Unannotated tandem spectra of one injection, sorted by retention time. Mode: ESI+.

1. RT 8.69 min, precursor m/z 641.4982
strong (>30%): 641.496
medium (5-30%): 233.071 241.069 247.844 251.120 313.201 331.185 359.190 361.198 362.224 371.239 385.225 387.218 487.348 626.652 638.453 639.461 639.524

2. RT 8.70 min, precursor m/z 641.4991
strong (>30%): 371.242 641.495
medium (5-30%): 222.087 233.080 331.185 333.164 353.370 359.216 361.196 361.236 385.232 400.388 412.374 471.348 575.420 638.462 638.519 639.493

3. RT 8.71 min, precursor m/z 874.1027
strong (>30%): 843.588 844.092 871.594 874.104
medium (5-30%): 158.961 227.957 243.139 243.946 265.965 333.948 401.939 469.916 600.356 605.922 764.549 844.588 870.606 872.246

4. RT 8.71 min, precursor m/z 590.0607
strong (>30%): 590.064
medium (5-30%): 164.918 198.148 213.004 226.971 233.081 311.264 333.203 511.253 570.374 574.704 576.393 587.418 587.888 588.384 588.426 588.465 588.545

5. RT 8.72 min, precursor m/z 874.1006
strong (>30%): 871.616 874.103
medium (5-30%): 226.948 265.965 362.917 401.938 430.918 469.926 607.318 617.397 765.556 843.591 844.095 869.736 870.557 870.677 870.915 871.254

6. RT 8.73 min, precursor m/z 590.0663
strong (>30%): 590.062
medium (5-30%): 129.988 142.940 227.138 251.123 301.196 305.184 333.205 385.305 447.304 519.455 562.065 570.077 570.396 571.051 587.428 587.540 588.431

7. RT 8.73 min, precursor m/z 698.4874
strong (>30%): 226.954 698.484
medium (5-30%): 158.963 191.102 362.918 415.213 417.227 501.391 562.658 632.480 634.437 678.794 681.439 681.662 694.964 695.528 696.453 696.986

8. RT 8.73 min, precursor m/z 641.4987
strong (>30%): 233.077 639.482 641.496
medium (5-30%): 226.957 241.171 283.262 285.124 313.192 315.186 319.155 331.156 343.225 361.239 371.246 385.180 637.528 639.449 639.519

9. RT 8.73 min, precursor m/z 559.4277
strong (>30%): 275.163
medium (5-30%): 71.055 119.103 135.836 163.154 165.814 261.146 262.153 263.160 276.164 279.161 304.189 307.190 322.181 411.367 435.518 517.368 557.404

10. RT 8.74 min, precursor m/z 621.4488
strong (>30%): 621.449
medium (5-30%): 211.094 433.333 618.473 619.453
weak (<5%): 95.080 129.988 156.137 239.097 249.141 267.117 334.741 335.170 338.188 377.209 455.204 490.977 553.380

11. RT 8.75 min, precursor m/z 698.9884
strong (>30%): 697.475 698.990
medium (5-30%): 226.951 417.228 430.911 694.946 695.477 696.512 696.532 696.548
weak (<5%): 158.967 261.183 361.243 362.920 633.523 681.698 696.654 696.822

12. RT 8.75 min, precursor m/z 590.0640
strong (>30%): 590.062
medium (5-30%): 129.986 142.966 178.142 230.800 277.169 279.205 303.191 307.190 320.186 364.078 365.137 403.250 461.359 539.483 586.655 587.389 588.419

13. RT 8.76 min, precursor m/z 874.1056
strong (>30%): 874.100
medium (5-30%): 198.978 226.949 362.927 401.924 498.899 764.563 836.565 843.593 844.085 844.593 845.090 853.894 869.636 870.579 870.602 870.909 871.622

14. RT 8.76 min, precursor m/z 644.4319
strong (>30%): 233.076 641.495 642.497 644.431
medium (5-30%): 204.101 261.109 333.170 361.196 361.235 385.235 387.216 389.247 391.246 398.282 450.658 541.378 632.930 637.832

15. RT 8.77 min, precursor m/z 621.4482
strong (>30%): 621.446
medium (5-30%): 211.089 315.156 335.185 407.225 421.269 433.346 435.362 485.348 486.369 504.333 565.847 606.936 619.451 619.522
weak (<5%): 246.078 311.289 411.361

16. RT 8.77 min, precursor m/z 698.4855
strong (>30%): 698.485
weak (<5%): 158.966 166.083 226.951 239.121 362.932 401.222 415.199 417.227 430.913 485.361 633.465 673.446 695.514 695.556 695.959 696.520 696.766

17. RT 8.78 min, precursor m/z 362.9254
strong (>30%): 158.965 167.141 183.032 226.951 231.039 239.125 243.100 268.738 333.149 343.128 361.149 361.255
medium (5-30%): 96.972 145.815 162.999 227.954 343.202 361.184

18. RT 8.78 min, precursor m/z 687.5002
strong (>30%): 684.475 685.435 685.520
medium (5-30%): 214.157 243.173 377.222 401.236 403.244 405.213 428.175 485.348 667.132 670.024 671.106 676.826 683.453 683.958 684.681

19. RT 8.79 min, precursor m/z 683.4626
strong (>30%): 401.230 681.458 683.471
medium (5-30%): 231.199 254.217 265.956 267.118 301.186 402.242 545.411 573.160 586.376 661.461 666.636 667.920 668.184 680.455 680.475

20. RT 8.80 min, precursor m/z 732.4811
strong (>30%): 698.483 698.985 699.486
medium (5-30%): 226.950 315.223 362.926 430.917 687.134 696.468 699.982 700.486 712.474 714.248 716.961 728.528 729.529 730.490 730.527

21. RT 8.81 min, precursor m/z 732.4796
strong (>30%): 698.483 698.988 699.489
medium (5-30%): 226.951 362.930 431.188 475.304 662.515 687.124 697.477 706.139 715.444 715.717 715.971 729.234 729.517 730.481 730.532

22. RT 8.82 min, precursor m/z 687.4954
strong (>30%): 173.154 401.227 685.444 685.496
medium (5-30%): 129.986 164.919 214.148 226.946 227.930 403.239 429.255 668.088 673.689 675.466 678.441 683.563 683.961 684.476

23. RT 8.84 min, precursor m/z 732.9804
strong (>30%): 698.485 698.984
medium (5-30%): 158.957 226.952 695.689 697.466 699.073 699.483 699.986 700.485 707.165 716.706 729.525 730.526
weak (<5%): 638.189 715.099 728.958 729.636

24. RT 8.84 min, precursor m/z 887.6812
strong (>30%): 885.647 887.678
medium (5-30%): 216.981 226.949 228.985 265.959 270.102 333.200 473.890 617.410 629.393 629.429 631.411 770.557 797.512 883.647 885.605 885.950

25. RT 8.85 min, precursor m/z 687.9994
strong (>30%): 173.150 214.155 231.198 401.232 667.111 684.457 684.689 685.438 685.497 686.098 686.446
medium (5-30%): 226.956 243.198 371.247 377.224 403.237 617.416 621.332

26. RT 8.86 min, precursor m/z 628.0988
strong (>30%): 628.097
medium (5-30%): 130.000 141.097 148.049 311.302 317.172 340.367 343.197 345.205 346.222 440.934 560.454 562.362 610.136 612.136 625.479 625.934 626.462

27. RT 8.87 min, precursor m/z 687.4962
strong (>30%): 115.110 173.156 214.159 230.160 362.924 429.273 485.362 565.342 622.527 666.815 667.116 667.812 683.960 684.475 684.976 685.361 685.438 685.508

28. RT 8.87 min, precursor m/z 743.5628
strong (>30%): 743.560
medium (5-30%): 129.986 226.957 265.961 471.461 485.287 485.345 486.290 487.317 488.316 675.472 722.179 739.484 739.534 740.559 741.535 741.602 741.679

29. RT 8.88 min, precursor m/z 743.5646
strong (>30%): 743.562
medium (5-30%): 129.988 135.003 158.966 226.952 265.961 345.202 371.244 398.230 447.275 485.288 487.315 739.575 741.508 741.549
weak (<5%): 469.166 729.721 741.523

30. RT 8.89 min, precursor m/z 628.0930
strong (>30%): 625.476 628.098
medium (5-30%): 211.185 219.095 226.954 265.977 277.897 317.182 347.220 353.049 373.224 404.209 430.301 578.462 593.404 609.438 624.150 624.445

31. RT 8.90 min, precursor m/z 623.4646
strong (>30%): 211.093 395.361 623.464
medium (5-30%): 121.099 158.969 197.986 212.098 214.108 216.921 263.296 311.294 340.359 373.226 379.224 554.379 588.415 620.479 621.476

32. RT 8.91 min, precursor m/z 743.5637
strong (>30%): 743.565
medium (5-30%): 129.988 139.068 158.967 226.954 265.962 329.183 348.008 485.289 486.306 487.311 488.317 590.303 609.458 706.817 739.514 740.564 741.572

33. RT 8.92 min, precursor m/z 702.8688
strong (>30%): 698.985 699.488
medium (5-30%): 226.953 362.921 430.912 698.483 699.993 700.492 700.536
weak (<5%): 158.965 265.958 294.939 365.133 700.798 700.970

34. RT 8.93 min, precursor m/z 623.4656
strong (>30%): 211.095 623.464
medium (5-30%): 86.052 146.103 212.101 216.927 239.127 283.253 338.126 343.184 343.241 371.208 380.779 395.369 620.424 620.471 620.530 621.448

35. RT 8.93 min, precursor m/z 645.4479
strong (>30%): 233.076 645.456
medium (5-30%): 161.136 164.919 170.965 226.957 235.079 265.964 317.183 333.166 333.204 359.213 361.193 376.244 389.226 628.087 643.448 643.479

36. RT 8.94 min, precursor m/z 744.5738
strong (>30%): 129.985 226.955 265.963 485.280 716.664 742.522 742.599 744.572
medium (5-30%): 158.960 230.112 371.262 445.284 487.346 508.272 574.419 673.463 717.513 740.491

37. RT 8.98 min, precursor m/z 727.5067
strong (>30%): 262.254 685.438 727.505
medium (5-30%): 158.966 226.948 263.253 265.164 301.210 657.418 661.442 693.692 708.573 723.509 724.462 724.542 724.576 725.507 725.562

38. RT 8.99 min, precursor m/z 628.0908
strong (>30%): 628.096
medium (5-30%): 212.092 233.151 259.082 317.170 321.150 329.208 369.253 401.998 427.891 602.150 609.405 623.907 624.426 624.764 625.421 626.442 626.523

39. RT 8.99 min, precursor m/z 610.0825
strong (>30%): 226.950 523.328 589.742 590.085 607.481 607.930 608.493 610.077
medium (5-30%): 178.070 256.267 270.976 283.260 383.359 425.275 505.339 583.726 591.303 607.549

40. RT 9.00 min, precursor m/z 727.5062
strong (>30%): 727.507
medium (5-30%): 226.949 262.253 661.483 685.435 686.441 687.432 702.798 706.161 723.582 724.154 724.469 724.516 724.987 725.151 725.448 725.548 725.971

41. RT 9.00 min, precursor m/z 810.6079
strong (>30%): 810.607
medium (5-30%): 90.977 135.001 226.951 265.960 351.660 362.938 469.920 568.884 570.417 697.458 764.485 774.265 775.982 793.210 806.554 808.528 808.564

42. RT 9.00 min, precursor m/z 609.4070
strong (>30%): 226.960 607.485 609.412
medium (5-30%): 132.987 197.972 199.036 265.958 270.982 387.009 537.374 543.499 580.430 589.742 591.133 593.307 607.350 607.387 607.423

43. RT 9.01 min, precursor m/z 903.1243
strong (>30%): 226.959 903.124
medium (5-30%): 76.930 256.961 265.957 333.952 362.930 430.911 431.919 469.912 498.902 566.887 598.832 634.878 642.925 900.599 900.655 901.110

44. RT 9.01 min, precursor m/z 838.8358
strong (>30%): 226.954 227.951 362.927 430.907
medium (5-30%): 158.968 265.962 498.893 523.274 566.885 605.898 702.865 785.767 819.592 835.567 835.609 836.087 836.572 837.014

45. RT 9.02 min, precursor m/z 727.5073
strong (>30%): 727.509
medium (5-30%): 226.949 685.430 705.823 706.471 724.153 724.496
weak (<5%): 262.252 265.965 337.108 659.469 686.426 690.977 702.815 723.575 724.829 725.501 725.572

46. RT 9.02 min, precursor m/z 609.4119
strong (>30%): 226.951 607.489 609.409
medium (5-30%): 133.127 200.951 223.122 265.957 279.238 301.145 301.269 321.161 335.207 365.122 371.166 476.565 584.682 606.584 607.446

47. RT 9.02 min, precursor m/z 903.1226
strong (>30%): 226.953 362.927 430.908 903.121
medium (5-30%): 420.894 498.897 566.882 582.861 627.473 702.851 770.840 867.620 871.883 873.999 898.310 899.632 900.624 900.711

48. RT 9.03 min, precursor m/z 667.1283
strong (>30%): 158.964 226.951 311.290 665.438 665.508 667.127
medium (5-30%): 129.986 135.005 188.188 343.209 385.205 460.932 541.836 663.441 664.193 664.446 664.483 664.528

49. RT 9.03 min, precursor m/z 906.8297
strong (>30%): 362.927 430.915 903.119 903.629 904.110
medium (5-30%): 158.969 226.951 265.987 365.137 401.936 498.898 632.350 634.966 635.869 902.622 903.922 904.616 904.921

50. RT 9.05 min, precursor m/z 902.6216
strong (>30%): 226.952 902.628
medium (5-30%): 294.933 362.924 365.137 430.912 560.430 563.426 727.661 830.507 840.342 873.628 876.583 899.635 899.902 900.624 900.636 900.681

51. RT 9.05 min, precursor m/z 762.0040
strong (>30%): 727.505 728.010 728.509 759.544
medium (5-30%): 226.948 265.964 295.184 298.919 329.215 682.705 728.095 729.012 741.225 742.834 746.709 758.579 759.731 762.007

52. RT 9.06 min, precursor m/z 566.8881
strong (>30%): 158.963 226.951
medium (5-30%): 223.098 227.944 231.130 281.127 294.940 311.306 362.923 364.936 406.968 430.903 494.915 506.860 533.109 563.431 564.433 565.043

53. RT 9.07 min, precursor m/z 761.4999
strong (>30%): 727.506 728.007 758.577
medium (5-30%): 158.964 226.952 265.959 362.929 726.495 728.507 729.023 729.542 739.147 743.997 744.483 757.578 758.525 759.538 759.580

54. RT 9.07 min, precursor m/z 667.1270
strong (>30%): 226.949 667.124
medium (5-30%): 158.964 253.102 283.269 302.240 311.296 628.745 633.966 647.709 649.680 662.260 663.510 663.687 663.950 664.004 664.496 665.518

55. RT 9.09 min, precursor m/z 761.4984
strong (>30%): 727.507 728.008 728.511 757.586
medium (5-30%): 226.949 265.968 420.881 498.907 707.495 727.011 729.009 729.020 742.266 743.236 757.498 758.586 759.536 759.574

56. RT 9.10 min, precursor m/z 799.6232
strong (>30%): 226.953 430.915 727.505 729.632 797.567 797.631 799.621
medium (5-30%): 139.831 197.972 228.237 294.942 362.920 560.402 659.484 711.276 728.496 764.767 796.855

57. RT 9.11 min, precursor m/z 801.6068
strong (>30%): 801.607
medium (5-30%): 135.005 226.952 349.200 411.075 430.913 450.245 545.367 547.376 741.242 743.544 763.507 780.191 780.517 781.992 797.874 799.540 799.611

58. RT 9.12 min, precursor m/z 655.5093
strong (>30%): 371.245 655.512
medium (5-30%): 226.950 250.248 268.148 269.152 283.200 307.280 373.220 375.209 460.288 567.694 601.526 627.339 651.957 652.470 653.491 653.979

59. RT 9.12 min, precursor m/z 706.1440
strong (>30%): 226.952 430.911 703.502
medium (5-30%): 129.988 158.963 265.956 294.951 362.928 365.136 659.412 687.453 702.472 702.522 702.796 703.551 704.479 704.520 706.139

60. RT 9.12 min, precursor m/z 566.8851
strong (>30%): 226.950 362.922
medium (5-30%): 144.100 158.964 185.920 237.752 265.966 281.259 285.090 294.932 297.285 299.319 309.376 327.230 460.322 563.441 564.435 565.382

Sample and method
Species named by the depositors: Homo sapiens
Mass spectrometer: maXis
Study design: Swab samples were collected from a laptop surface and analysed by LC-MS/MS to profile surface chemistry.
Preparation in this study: Swabs of laptop surface extracted and analysed by LC-MS/MS on a Bruker maXis instrument.
Material: laptop surface swab
Setting: laptop surface
Dataset: laptop v3
Tags: Laptop
